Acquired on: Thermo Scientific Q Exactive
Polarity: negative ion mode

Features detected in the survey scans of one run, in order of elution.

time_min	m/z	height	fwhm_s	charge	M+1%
2.98	453.132	2.5e5	4	-	-
2.98	697.356	2.5e5	4	-	-
2.98	440.162	1.9e5	4	-	-
2.98	513.664	1.9e5	5	-	-
2.98	309.101	1.6e5	7	-	-
2.98	255.141	1.6e5	4	-	-
2.98	231.123	1.5e5	3	-	-
2.98	315.181	1.4e5	4	-	-
2.98	341.197	1.3e5	5	-	-
2.98	515.174	1.2e5	4	-	-
2.98	391.212	1.2e5	11	-	-
2.99	568.267	9.2e5	5	1	38
2.99	462.286	9.1e5	5	1	33
2.99	604.318	7.1e5	5	-	-
2.99	319.176	4.2e5	5	-	-
2.99	634.317	4.0e5	5	-	-
2.99	597.305	3.8e5	4	1	34
2.99	608.300	2.9e5	5	-	-
2.99	426.196	2.9e5	4	-	-
2.99	645.304	2.8e5	4	1	37
2.99	299.186	2.5e5	8	-	-
2.99	644.292	2.4e5	5	-	-
2.99	167.061	2.2e5	4	-	-
2.99	581.320	2.1e5	2	-	-
2.99	552.330	2.0e5	4	-	-
2.99	353.137	2.0e5	3	-	-
2.99	200.050	1.9e5	6	-	-
2.99	474.147	1.9e5	4	-	-
2.99	190.051	1.8e5	3	-	-
2.99	546.314	1.8e5	5	-	-
2.99	434.162	1.7e5	5	-	-
2.99	271.191	1.6e5	3	-	-
2.99	506.325	1.6e5	4	-	-
2.99	552.308	1.5e5	5	-	-
2.99	901.498	1.5e5	5	-	-
2.99	454.227	1.5e5	4	-	-
2.99	584.355	1.5e5	5	-	-
2.99	578.751	1.4e5	2	-	-
2.99	377.218	1.4e5	4	-	-
2.99	610.316	1.4e5	5	-	-
